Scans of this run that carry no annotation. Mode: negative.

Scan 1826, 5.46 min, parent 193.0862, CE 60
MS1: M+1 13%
Ion m/z  RA
61.987  58
62.966  6
70.976  7
168.039  8
170.102  7
177.055  100
193.087  40

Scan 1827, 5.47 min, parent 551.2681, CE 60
Ion m/z  RA
61.987  21
62.913  3
79.956  44
80.873  3
80.964  5
83.049  5
95.951  18
96.959  100
196.780  3
281.198  3
337.681  3
381.094  3
412.046  3
531.164  3

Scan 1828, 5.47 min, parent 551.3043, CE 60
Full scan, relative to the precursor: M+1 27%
Ion m/z  RA
54.989  2
61.987  25
79.956  49
80.964  3
83.049  3
95.951  18
96.959  100
546.789  3

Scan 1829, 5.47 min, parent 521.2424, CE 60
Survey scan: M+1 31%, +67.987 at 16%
Ion m/z  RA
61.987  74
69.033  20
79.956  72
96.959  100
118.965  16

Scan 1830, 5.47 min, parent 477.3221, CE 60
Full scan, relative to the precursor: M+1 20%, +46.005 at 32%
Ion m/z  RA
59.921  8
61.987  100
78.089  9
79.956  12
89.958  8
124.022  8
138.856  8
378.001  9
451.792  8

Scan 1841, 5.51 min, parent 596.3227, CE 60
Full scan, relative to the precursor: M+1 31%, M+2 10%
Ion m/z  RA
61.987  12
104.049  13
118.028  12
131.037  20
132.044  81
147.032  13
160.039  100
162.054  12
275.189  8
396.696  9
400.043  9
403.259  9
438.737  10
563.955  10

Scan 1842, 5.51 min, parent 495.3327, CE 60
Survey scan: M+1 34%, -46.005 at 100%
Ion m/z  RA
61.987  82
78.958  70
78.982  44
79.956  100
96.959  92
303.037  50
384.899  59

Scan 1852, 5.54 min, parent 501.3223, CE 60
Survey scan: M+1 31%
Ion m/z  RA
61.048  8
61.987  100
96.959  19
127.104  8
276.295  10
343.258  10
434.224  10
436.278  11

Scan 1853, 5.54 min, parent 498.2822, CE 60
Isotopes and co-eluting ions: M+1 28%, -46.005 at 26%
Ion m/z  RA
61.987  100
79.956  1
96.959  1

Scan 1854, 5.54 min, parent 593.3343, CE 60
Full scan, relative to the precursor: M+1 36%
Ion m/z  RA
50.953  79
96.959  85
108.878  75
199.094  87
299.903  83
304.835  84
312.135  90
440.206  97
448.879  96
540.611  100
560.114  91

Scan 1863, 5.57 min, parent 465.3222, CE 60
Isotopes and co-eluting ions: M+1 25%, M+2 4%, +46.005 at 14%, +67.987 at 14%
Ion m/z  RA
57.033  44
61.987  42
73.028  43
96.958  100
332.137  45
383.225  51
387.449  44
415.697  44

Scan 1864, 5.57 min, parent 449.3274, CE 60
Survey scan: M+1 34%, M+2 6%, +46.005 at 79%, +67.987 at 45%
Ion m/z  RA
77.083  67
95.921  75
107.117  94
137.835  89
151.174  91
156.936  87
344.201  81
411.732  100

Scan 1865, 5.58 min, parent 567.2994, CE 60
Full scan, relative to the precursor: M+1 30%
Ion m/z  RA
61.987  17
79.956  30
80.964  7
95.951  5
96.959  100
140.136  4

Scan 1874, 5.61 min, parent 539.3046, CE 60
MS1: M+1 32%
Ion m/z  RA
79.956  17
80.964  4
83.049  5
95.951  4
96.959  100
509.259  1
539.304  4

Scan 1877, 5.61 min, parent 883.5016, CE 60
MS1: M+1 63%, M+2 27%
Ion m/z  RA
103.919  83
182.181  60
231.934  56
233.950  53
330.087  58
445.202  100
524.042  59
539.045  56

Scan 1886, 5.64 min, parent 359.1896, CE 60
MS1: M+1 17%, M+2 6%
Ion m/z  RA
79.956  100

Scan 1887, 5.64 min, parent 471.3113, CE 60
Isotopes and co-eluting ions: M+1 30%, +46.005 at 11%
Ion m/z  RA
57.033  21
64.901  19
79.956  41
96.959  100
178.810  20
244.724  20
302.185  24
397.311  31
411.428  20
414.435  20
428.247  19
441.297  22

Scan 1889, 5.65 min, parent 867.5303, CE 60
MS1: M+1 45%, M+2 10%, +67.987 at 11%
Ion m/z  RA
79.916  80
222.788  88
244.046  100
299.097  81
337.238  96
431.399  81

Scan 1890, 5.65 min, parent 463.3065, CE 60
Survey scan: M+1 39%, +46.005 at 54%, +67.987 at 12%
Ion m/z  RA
79.956  100
80.964  43
96.959  49
192.048  36
308.990  27
313.711  28
445.974  26

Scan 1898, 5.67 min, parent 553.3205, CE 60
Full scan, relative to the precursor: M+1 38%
Ion m/z  RA
61.987  4
79.956  46
80.964  4
95.951  20
96.959  100
115.906  2
124.005  2
376.686  2
540.005  2

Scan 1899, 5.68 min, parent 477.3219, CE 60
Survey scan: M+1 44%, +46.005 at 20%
Ion m/z  RA
61.987  100
79.956  48
96.959  37
182.223  21

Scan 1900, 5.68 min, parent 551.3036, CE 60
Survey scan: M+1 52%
Ion m/z  RA
61.987  6
79.956  65
80.964  4
95.951  34
96.959  100
160.841  4
173.920  3
180.902  3
185.902  3
521.323  4

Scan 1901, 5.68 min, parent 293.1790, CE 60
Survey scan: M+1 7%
Ion m/z  RA
79.956  19
95.951  3
96.959  100
193.947  2

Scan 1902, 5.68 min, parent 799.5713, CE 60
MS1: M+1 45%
Ion m/z  RA
136.910  82
189.222  71
306.015  69
589.335  100

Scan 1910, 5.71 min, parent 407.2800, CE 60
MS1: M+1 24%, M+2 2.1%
Ion m/z  RA
59.012  68
66.983  39
69.033  97
79.956  100
80.964  76
87.041  37
144.123  36
151.816  37
407.280  68

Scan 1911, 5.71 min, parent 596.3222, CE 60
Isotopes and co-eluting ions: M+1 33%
Ion m/z  RA
61.987  24
78.958  12
79.039  14
79.101  12
88.034  13
96.959  17
118.028  13
131.037  14
132.044  29
159.032  14
160.039  100
162.056  13
298.272  13
333.827  14

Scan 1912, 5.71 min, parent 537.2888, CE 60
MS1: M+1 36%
Ion m/z  RA
58.005  2
61.940  1
61.987  1
66.921  1
79.956  37
80.964  9
95.951  15
96.959  100
102.920  1
108.068  1
268.795  1
391.288  2
507.243  3
508.244  1
509.482  1
537.290  7

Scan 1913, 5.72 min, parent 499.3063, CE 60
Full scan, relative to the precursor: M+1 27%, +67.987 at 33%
Ion m/z  RA
61.987  100
79.956  23
80.964  12
96.959  31
263.256  5

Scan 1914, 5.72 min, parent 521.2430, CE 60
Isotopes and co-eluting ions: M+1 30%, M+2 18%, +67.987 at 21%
Ion m/z  RA
61.987  100
79.956  62
80.964  18
96.959  83
98.985  14
129.048  16
162.949  18
390.014  21
416.967  18

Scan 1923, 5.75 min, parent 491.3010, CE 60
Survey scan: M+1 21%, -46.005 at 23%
Ion m/z  RA
61.987  100
79.956  74
81.900  43
195.814  54
444.371  51

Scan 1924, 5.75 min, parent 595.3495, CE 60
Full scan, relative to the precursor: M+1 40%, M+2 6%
Ion m/z  RA
58.933  6
59.012  90
94.065  32
106.065  10
108.081  9
119.047  7
120.080  13
124.075  17
134.096  100
152.017  7
160.039  10

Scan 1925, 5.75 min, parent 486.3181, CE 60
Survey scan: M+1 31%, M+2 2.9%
Ion m/z  RA
61.987  100
96.958  1
155.178  1

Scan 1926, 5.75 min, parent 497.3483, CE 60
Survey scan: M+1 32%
Ion m/z  RA
61.987  69
73.921  6
79.956  100
80.964  100
96.959  9
342.222  8
470.706  8

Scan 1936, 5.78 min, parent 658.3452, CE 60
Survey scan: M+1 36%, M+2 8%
Ion m/z  RA
61.987  100

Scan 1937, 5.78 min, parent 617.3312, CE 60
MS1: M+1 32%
Ion m/z  RA
54.046  21
61.987  100
92.065  27
106.065  23
108.081  36
120.080  49
134.097  42
155.189  25
174.931  28
277.298  27

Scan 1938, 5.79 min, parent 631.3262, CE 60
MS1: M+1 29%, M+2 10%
Ion m/z  RA
59.012  76
61.987  100
134.097  99
140.080  52

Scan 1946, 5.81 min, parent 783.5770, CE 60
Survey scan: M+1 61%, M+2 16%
Ion m/z  RA
62.968  28
112.839  26
162.897  24
212.015  27
322.205  26
343.265  45
391.284  100

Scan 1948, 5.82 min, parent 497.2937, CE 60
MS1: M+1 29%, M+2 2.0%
Ion m/z  RA
61.987  5
79.956  93
80.964  100
96.959  6
107.103  3
120.932  3
266.085  4
348.340  4
370.422  4
464.151  4

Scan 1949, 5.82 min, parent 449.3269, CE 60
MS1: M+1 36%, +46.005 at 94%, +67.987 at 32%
Ion m/z  RA
74.023  100
85.036  41
116.950  36
132.100  39
313.926  42
399.740  50

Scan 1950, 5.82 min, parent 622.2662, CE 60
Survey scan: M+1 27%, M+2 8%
Ion m/z  RA
53.986  8
61.987  23
67.089  8
79.956  40
89.873  9
95.951  10
96.959  100
275.696  11
316.766  11
396.217  14
496.671  11

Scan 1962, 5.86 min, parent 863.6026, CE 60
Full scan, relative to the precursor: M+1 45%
Ion m/z  RA
66.011  77
78.060  87
83.022  90
136.094  100
184.209  85
276.179  90
510.474  92

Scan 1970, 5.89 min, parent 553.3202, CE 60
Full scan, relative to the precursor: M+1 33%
Ion m/z  RA
61.987  9
79.956  19
87.115  4
87.981  4
96.959  100
240.208  4

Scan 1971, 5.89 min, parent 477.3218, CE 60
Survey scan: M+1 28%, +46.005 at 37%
Ion m/z  RA
56.009  74
73.028  91
96.959  87
98.953  99
106.035  96
169.185  80
238.166  97
330.865  100

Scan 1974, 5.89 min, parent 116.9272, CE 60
Ion m/z  RA
57.489  3
99.924  100
100.924  6
116.927  9

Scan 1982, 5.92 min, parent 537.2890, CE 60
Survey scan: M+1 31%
Ion m/z  RA
52.038  2
57.033  2
59.012  2
61.987  10
78.919  2
79.956  35
80.964  5
83.050  2
95.951  14
96.959  100
208.018  2
371.683  2
537.295  3

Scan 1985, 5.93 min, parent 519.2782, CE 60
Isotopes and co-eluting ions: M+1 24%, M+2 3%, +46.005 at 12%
Ion m/z  RA
61.987  5
79.956  100
88.983  2
89.868  2
124.152  3
137.819  3
392.127  3
409.913  2
437.669  3
459.743  3

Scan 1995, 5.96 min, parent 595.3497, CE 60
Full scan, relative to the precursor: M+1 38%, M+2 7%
Ion m/z  RA
59.012  100
85.863  17
96.959  77
134.096  68
363.279  19
455.506  21

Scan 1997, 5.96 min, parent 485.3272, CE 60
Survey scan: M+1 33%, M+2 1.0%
Ion m/z  RA
61.987  100
83.049  25
96.959  24
152.024  18
337.251  21
341.297  22
379.861  20
485.320  28

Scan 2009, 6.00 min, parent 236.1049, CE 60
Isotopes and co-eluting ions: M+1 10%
Ion m/z  RA
111.857  16
136.873  19
148.052  100
177.091  38
229.738  18

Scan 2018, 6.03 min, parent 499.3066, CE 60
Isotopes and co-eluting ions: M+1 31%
Ion m/z  RA
58.775  39
66.773  34
92.340  100
92.345  84
111.563  47
130.218  47
136.752  46
150.353  40
153.040  50
340.552  49
360.044  59

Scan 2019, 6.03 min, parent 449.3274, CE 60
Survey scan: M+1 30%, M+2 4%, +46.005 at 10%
Ion m/z  RA
50.792  68
57.033  100
66.531  63
74.254  79
86.132  72
89.174  71
91.451  74
92.344  83
101.350  75
101.711  68
138.451  90
239.303  91
254.608  72
259.566  74
356.811  90

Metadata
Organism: Rattus norvegicus
Acquired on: Thermo Q Exactive Orbitrap
Sample: treatment: Rhododendron molle extract; time: 2 weeks; health: CCl4-induced liver fibrosis; material: feces; chromatography: Reversed phase; ACQUITY UPLC HSS T3 (100 x 2.1mm, 1.8um)
Study: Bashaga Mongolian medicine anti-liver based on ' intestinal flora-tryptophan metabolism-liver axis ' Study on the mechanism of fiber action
